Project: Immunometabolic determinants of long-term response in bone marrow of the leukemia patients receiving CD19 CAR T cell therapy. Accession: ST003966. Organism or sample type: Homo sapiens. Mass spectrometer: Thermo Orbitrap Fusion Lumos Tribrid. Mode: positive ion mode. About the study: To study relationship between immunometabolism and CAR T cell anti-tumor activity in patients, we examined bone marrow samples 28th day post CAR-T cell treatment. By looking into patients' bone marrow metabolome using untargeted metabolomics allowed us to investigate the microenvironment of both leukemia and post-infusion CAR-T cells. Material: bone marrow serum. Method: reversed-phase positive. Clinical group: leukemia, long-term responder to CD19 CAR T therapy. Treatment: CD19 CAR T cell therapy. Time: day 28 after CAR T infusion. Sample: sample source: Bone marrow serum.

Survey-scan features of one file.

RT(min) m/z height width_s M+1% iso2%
11.44 339.181 1.4e6 7 - -
11.44 714.333 1.4e6 2 - -
11.44 961.611 1.4e6 3 70 -
11.44 434.239 1.3e6 17 - -
11.44 488.285 1.2e6 16 - -
11.44 395.168 1.2e6 16 - -
11.44 520.312 1.2e6 17 - -
11.44 502.301 1.1e6 11 - -
11.44 716.330 1.1e6 3 - -
11.44 402.285 1.0e6 27 - -
11.44 833.241 1.0e6 25 74 -
11.44 346.186 1.0e6 9 - -
11.44 378.249 9.7e5 20 - -
11.44 111.080 9.7e5 32 - -
11.44 495.258 9.6e5 10 - -
11.44 342.227 9.5e5 13 - -
11.44 804.551 9.2e5 8 - -
11.44 486.306 9.1e5 26 - -
11.44 587.430 8.9e5 7 - -
11.44 595.433 8.6e5 8 - -
11.44 421.368 8.6e5 12 - -
11.44 908.257 7.9e5 12 - -
11.44 427.194 7.7e5 8 - -
11.44 511.251 7.5e5 15 - -
11.44 435.346 7.0e5 2 - -
11.44 481.133 6.9e5 3 - -
11.44 425.179 6.9e5 7 - -
11.44 425.252 6.8e5 9 - -
11.44 569.418 6.5e5 3 - -
11.44 262.144 6.4e5 11 - -
11.44 505.387 6.3e5 4 - -
11.44 810.600 6.1e5 6 - -
11.44 449.362 6.0e5 5 - -
11.44 776.571 5.8e5 6 - -
11.44 825.767 5.8e5 3 - -
11.44 760.761 5.7e5 6 - -
11.44 284.186 5.6e5 8 - -
11.45 376.233 5.2e6 15 20 -
11.45 482.324 4.9e6 12 30 -
11.45 517.386 4.9e6 3 31 -
11.45 318.191 4.9e6 23 - -
11.45 404.264 3.8e6 26 24 -
11.45 362.217 3.5e6 28 25 -
11.45 360.238 3.2e6 25 26 -
11.45 495.404 2.8e6 3 - -
11.45 679.439 2.6e6 3 - -
11.45 302.196 2.4e6 30 - -
11.45 543.402 2.3e6 4 27 -
11.45 434.275 2.2e6 17 24 -
11.45 464.285 2.2e6 9 - -
11.45 523.436 2.1e6 4 - -
11.45 448.291 2.1e6 25 29 -
11.45 404.228 2.0e6 13 - -
11.45 121.101 1.9e6 30 - -
11.45 439.230 1.6e6 9 - -
11.45 633.470 1.6e6 9 - -
11.45 383.205 1.6e6 8 - -
11.45 432.296 1.5e6 28 - -
11.45 425.215 1.5e6 8 - -
11.45 492.280 1.3e6 13 - -
11.45 430.244 1.2e6 21 - -
11.45 533.382 1.2e6 6 - -
11.45 437.215 1.1e6 9 - -
11.45 731.500 1.1e6 4 - -
11.45 450.270 1.0e6 21 - -
11.45 355.173 1.0e6 9 - -
11.45 532.312 1.0e6 25 - -
11.45 436.254 1.0e6 25 - -
11.45 906.258 9.8e5 10 - -
11.45 781.741 9.6e5 13 - -
11.45 467.262 9.4e5 10 - -
11.45 406.280 9.0e5 27 - -
11.45 409.184 8.9e5 13 - -
11.45 369.152 8.8e5 11 - -
11.45 549.451 8.8e5 7 - -
11.45 441.210 8.7e5 16 - -
11.45 559.397 8.7e5 9 - -
11.45 540.463 8.7e5 6 - -
11.45 115.075 8.6e5 28 - -
11.45 123.117 8.5e5 59 - -
11.45 432.223 8.3e5 13 - -
11.45 350.326 8.1e5 29 - -
11.45 479.262 8.1e5 9 - -
11.45 467.225 8.1e5 13 - -
11.45 352.233 7.9e5 22 - -
11.45 399.199 7.9e5 7 - -
11.45 518.296 7.8e5 30 - -
11.45 126.136 6.6e5 23 - -
11.45 413.216 6.5e5 12 - -
11.45 128.107 6.4e5 2 - -
11.45 384.348 6.4e5 4 - -
11.45 1026.318 6.4e5 7 - -
11.45 546.329 6.3e5 26 - -
11.45 125.096 6.2e5 20 - -
11.45 337.126 6.0e5 3 - -
11.45 530.296 5.9e5 19 - -
11.45 555.313 5.6e5 3 - -
11.46 374.217 1.8e6 21 - -
11.46 316.212 1.5e6 24 - -
11.46 1000.287 1.5e6 13 - -
11.46 490.301 1.4e6 21 - -
11.46 805.820 1.3e6 18 - -
11.46 497.272 1.1e6 17 - -
11.46 362.254 9.3e5 17 - -
11.46 369.189 9.0e5 21 - -
11.46 372.202 8.3e5 25 - -
11.46 351.141 8.1e5 15 - -
11.46 414.249 8.0e5 25 - -
11.46 379.173 7.9e5 22 - -
11.46 133.101 7.8e5 29 - -
11.46 791.555 7.6e5 6 - -
11.46 430.316 7.4e5 8 - -
11.46 502.338 7.2e5 26 - -
11.46 304.212 6.6e5 16 - -
11.46 1028.318 6.5e5 8 - -
11.46 353.194 6.4e5 14 - -
11.46 493.315 6.1e5 2 - -
11.47 300.181 1.5e6 30 - -
11.47 351.178 1.2e6 15 - -
11.47 316.176 1.1e6 32 - -
11.47 558.473 8.4e5 3 - -
11.47 145.170 6.5e5 12 - -
11.48 100.513 1.5e6 12 - -
11.49 516.317 8.3e5 29 - -
11.49 490.338 7.6e5 22 - -
11.49 482.405 5.9e5 7 - -
11.50 402.249 1.9e6 32 - -
11.50 118.065 1.8e6 33 - -
11.50 999.289 1.7e6 12 - -
11.50 358.222 1.7e6 31 - -
11.50 364.233 1.6e6 24 - -
11.50 998.287 1.6e6 12 - -
11.50 484.254 1.2e6 22 - -
11.50 1001.286 1.1e6 11 - -
11.50 431.352 9.6e5 8 - -
11.50 325.201 9.4e5 22 - -
11.50 442.280 6.4e5 7 - -
11.50 530.333 6.3e5 9 - -
11.50 560.342 5.8e5 6 - -
11.51 753.525 6.8e5 4 - -
11.51 890.852 6.5e5 3 - -
11.51 438.379 6.5e5 11 - -
11.51 297.131 6.0e5 5 - -
11.51 562.322 5.8e5 6 - -
11.51 318.228 5.7e5 7 - -
11.52 255.123 6.6e5 8 - -
11.52 336.202 6.4e5 3 - -
11.52 597.448 5.9e5 3 - -
11.53 468.441 2.4e6 5 39 -
11.53 423.383 1.8e6 4 - -
11.53 512.431 7.6e5 4 - -
11.53 543.402 6.3e5 2 - -
11.54 249.148 2.7e6 3 - -
11.54 733.517 8.1e5 3 - -
11.54 440.410 7.8e5 4 - -
11.55 689.492 1.1e6 2 - -
11.55 305.269 6.6e5 10 - -
11.55 333.210 5.9e5 7 - -
11.55 399.199 5.8e5 3 - -
11.56 178.287 3.3e6 2 - -
11.56 667.479 1.1e6 2 - -
11.56 711.503 7.6e5 3 - -
11.57 674.483 1.1e6 5 - -
11.57 645.466 7.9e5 5 - -
11.57 629.235 7.4e5 4 - -
11.57 684.216 6.3e5 3 - -
11.57 726.512 5.7e5 2 - -
11.58 610.184 1.2e6 7 61 -
11.58 667.185 1.2e6 4 53 -
11.58 623.452 9.9e5 3 - -
11.58 682.217 6.9e5 3 - -
11.58 607.253 3.4e6 4 43 -
11.58 1167.516 1.8e6 3 - -
11.58 641.190 1.3e6 6 - -
11.58 1191.514 9.9e5 3 94 -
11.58 271.144 7.8e5 3 - -
11.58 883.402 6.1e5 2 - -
11.59 285.123 2.6e6 3 - -
11.59 284.115 2.2e6 3 - -
11.59 1168.523 2.2e6 3 - -
11.59 605.237 9.5e5 4 - -
11.59 601.440 8.8e5 3 - -
11.59 315.134 8.5e5 3 - -
11.59 645.256 7.8e5 4 - -
11.59 301.119 7.3e5 3 - -
11.59 155.107 6.9e5 11 - -
11.59 631.163 6.5e5 4 - -
11.60 642.189 2.8e6 6 56 -
11.60 603.222 2.7e6 3 31 -
11.60 683.215 1.4e6 6 - -
11.60 478.197 1.3e6 4 - -
11.60 638.157 7.4e5 3 - -
11.60 586.504 6.8e5 6 - -
11.61 281.247 1.4e6 3 - -
11.61 190.999 1.1e6 6 - -
11.61 545.418 7.1e5 9 - -
11.61 161.132 6.0e5 3 - -
11.62 250.145 1.5e6 8 - -
11.62 587.429 1.4e6 2 - -
11.62 793.506 1.1e6 2 - -
11.62 788.551 1.0e6 2 - -
11.62 781.740 9.1e5 2 - -
11.62 592.463 8.9e5 10 - -
11.62 299.258 7.6e5 4 - -
11.62 637.501 6.4e5 4 - -
11.63 249.148 3.6e6 6 - -
11.63 869.254 9.6e5 2 - -
11.63 175.955 9.4e5 5 - -
11.63 826.592 6.4e5 6 - -
11.63 535.400 6.2e5 4 - -
11.64 566.430 3.3e6 3 - -
11.64 746.084 2.1e6 3 76 -
11.64 745.585 8.9e5 2 - -
11.64 561.487 6.3e5 5 - -
11.65 376.342 4.5e6 2 - -
11.65 739.606 3.6e6 3 36 -
11.65 249.647 2.6e6 6 - -
11.65 267.268 1.3e6 3 - -
11.65 508.280 7.6e5 3 - -
11.66 575.467 3.3e6 8 - -
11.66 521.420 1.9e6 5 44 -
11.66 389.273 7.0e5 6 - -
11.67 284.295 3.1e6 3 - -
11.67 593.477 3.0e6 5 38 -
11.67 610.504 1.5e6 8 38 -
11.67 543.402 9.9e5 4 - -
11.67 595.433 6.6e5 7 - -
11.67 200.128 5.6e5 6 - -
11.68 591.460 2.6e6 3 - -
11.69 371.101 5.2e6 3 - -
11.69 355.070 4.6e6 3 28 -
11.69 178.289 2.5e6 4 - -
11.69 445.120 1.7e6 3 - -
11.69 223.064 1.7e6 2 - -
11.69 429.089 1.3e6 3 - -
11.69 248.059 1.2e6 2 - -
11.69 185.989 6.7e5 10 - -
11.69 633.471 6.7e5 4 - -
11.69 416.301 6.5e5 36 - -
11.69 323.185 5.8e5 7 - -
11.70 310.311 9.1e5 3 - -
11.70 297.170 6.0e5 10 - -
11.71 251.201 9.7e5 4 - -
11.71 403.357 7.8e5 7 - -
11.71 363.220 6.3e5 8 - -
11.71 342.191 6.3e5 61 - -
11.71 908.258 5.8e5 14 - -
11.71 319.195 5.7e5 12 - -
11.71 442.280 5.7e5 31 - -
11.72 595.493 4.2e6 17 46 12
11.72 638.535 1.0e6 4 - -
11.73 537.192 2.0e6 3 - -
11.73 435.347 1.3e6 16 - -
11.73 512.286 9.9e5 87 - -
11.73 653.413 6.4e5 10 - -
11.73 526.483 9.0e5 9 - -
11.73 651.412 8.1e5 16 - -
11.74 834.239 6.7e5 4 - -
11.75 547.435 8.8e5 13 - -
11.76 559.472 2.5e6 21 45 -
11.76 652.412 1.3e6 11 - -
11.76 569.418 1.1e6 3 - -
11.76 391.357 8.6e5 16 - -
11.76 592.494 6.1e5 11 - -
11.77 112.019 3.0e6 3 - -
11.77 279.232 2.4e6 17 22 -
11.77 640.551 2.2e6 17 55 -
11.77 178.287 1.8e6 3 - -
11.77 832.240 9.7e5 7 - -
11.77 305.269 6.4e5 22 - -
11.77 756.555 6.3e5 13 - -
11.78 612.520 3.1e6 17 52 -
11.78 388.269 1.6e6 59 - -
11.78 297.243 1.1e6 4 - -
11.79 639.457 7.1e5 13 - -
11.81 597.449 1.6e6 14 - -
11.81 557.456 1.4e6 11 - -
11.83 414.285 6.1e5 7 - -
11.84 563.428 6.2e5 6 - -
11.84 239.149 6.0e5 38 - -
11.87 573.451 9.1e5 44 - -
11.87 523.435 7.6e5 10 - -
11.87 380.168 6.0e5 15 - -
11.88 486.306 5.9e5 72 - -
11.89 1194.816 1.8e6 4 77 -
11.89 860.843 5.9e5 38 - -
11.89 430.316 5.7e5 27 - -
11.90 348.238 9.7e5 34 - -
11.91 199.169 9.2e5 4 - -
11.91 147.080 7.2e5 78 - -
11.92 519.402 2.8e6 3 32 -
11.92 344.207 1.8e6 66 - -
11.92 358.222 1.6e6 36 - -
11.92 330.228 1.5e6 61 - -
11.92 295.116 1.2e6 8 - -
11.92 458.275 1.1e6 34 - -
11.92 542.478 1.1e6 3 43 -
11.92 392.264 1.0e6 47 - -
11.92 181.159 9.6e5 5 - -
11.92 372.274 7.3e5 16 - -
11.92 389.273 6.8e5 11 - -
11.92 490.337 6.1e5 40 - -
11.92 500.322 6.0e5 27 - -
11.92 211.133 5.9e5 17 - -
11.92 284.186 5.8e5 59 - -
11.92 413.215 5.7e5 4 - -
11.93 423.252 1.5e6 3 - -
11.93 430.280 1.3e6 59 - -
11.93 492.280 1.1e6 13 - -
11.93 378.249 7.8e5 11 - -
11.93 155.107 7.7e5 20 - -
11.93 400.269 7.6e5 31 - -
11.93 391.252 7.6e5 21 - -
11.93 319.195 7.5e5 9 - -
11.93 1249.375 7.4e5 26 - -
11.93 395.168 7.4e5 9 - -
11.93 596.525 7.1e5 15 - -
11.93 421.262 6.9e5 13 - -
11.93 313.164 6.3e5 9 - -
11.93 781.741 6.1e5 64 - -
11.93 432.223 5.9e5 7 - -
11.93 461.293 5.9e5 24 - -
11.94 473.318 3.2e6 3 - -
11.94 374.254 2.0e6 75 - -
11.94 518.375 1.7e6 3 - -
11.94 591.460 1.7e6 3 - -
11.94 266.166 7.7e5 73 - -
11.94 397.221 6.9e5 6 - -
11.94 545.418 6.9e5 11 - -
11.94 422.275 6.3e5 18 - -
11.94 453.246 6.0e5 25 - -
11.94 550.322 6.0e5 30 - -
11.94 469.241 5.9e5 8 - -
11.94 425.251 5.8e5 9 - -
11.95 934.640 2.8e6 2 61 -
11.95 804.816 2.5e6 68 - -
11.95 103.955 7.9e5 52 - -
11.95 800.344 7.5e5 10 - -
11.95 496.473 7.5e5 5 - -
11.95 806.826 7.1e5 20 - -
11.95 522.327 6.3e5 42 - -
11.95 423.236 5.9e5 18 - -
11.96 178.289 2.3e6 3 - -
11.96 670.440 1.7e6 4 40 -
11.96 217.105 1.3e6 40 - -
11.96 760.762 8.0e5 76 - -
11.96 306.191 5.9e5 19 - -
11.96 372.202 5.8e5 29 - -
11.97 625.382 1.5e6 4 44 -
11.97 540.499 6.8e5 5 - -
11.98 536.165 1.2e6 4 50 -
12.00 336.202 5.7e5 9 - -
12.00 504.360 5.2e6 3 37 -
12.00 459.302 3.7e6 3 27 -
12.00 476.327 1.2e6 3 - -
12.00 403.240 6.6e5 2 - -
12.01 121.966 8.5e5 56 - -
12.04 534.370 1.8e6 3 35 -
12.04 489.313 1.7e6 3 - -
12.04 178.290 1.4e6 4 - -
12.04 372.274 5.6e5 43 - -
12.06 203.220 5.7e5 41 - -
12.07 537.192 1.3e6 8 43 -
12.08 643.570 8.9e5 11 - -
12.09 281.247 2.6e6 11 18 -
12.09 299.258 2.5e6 7 17 -
12.09 805.820 1.5e6 65 - -
12.09 317.269 7.7e5 11 - -
12.10 253.253 6.4e5 8 - -
12.12 684.203 9.5e5 9 - -
12.12 641.473 8.8e5 12 - -
12.14 614.535 3.1e6 7 37 -
12.14 642.566 2.2e6 11 - -
12.15 263.237 9.1e5 11 - -
12.15 685.203 6.5e5 11 - -
12.16 597.509 9.7e5 22 - -
12.16 128.107 8.2e5 52 - -
12.17 510.488 1.4e6 5 32 -
12.17 465.430 7.1e5 7 - -
12.21 575.467 2.4e6 4 35 -
12.21 597.449 2.2e6 3 39 -
12.21 592.494 9.8e5 3 - -
12.21 620.524 8.8e5 3 - -
12.21 166.097 6.7e5 78 - -
12.21 909.612 6.0e5 7 - -
12.22 924.269 3.5e6 8 - -
12.22 666.464 1.8e6 9 - -
12.23 178.289 2.2e6 6 - -
12.24 706.496 3.8e6 9 49 -
12.24 736.543 3.6e6 9 55 15
12.24 495.265 1.2e6 8 - -
12.24 722.509 7.3e5 6 - -
12.25 730.245 3.9e6 3 57 54
12.25 925.270 3.3e6 7 86 51
12.25 878.281 1.8e6 6 78 68
12.25 1370.956 1.4e6 6 107 58
12.25 429.089 1.2e6 4 37 -
12.25 952.300 1.2e6 8 81 72
12.25 371.101 1.1e6 4 - -
12.25 446.121 6.5e5 3 - -
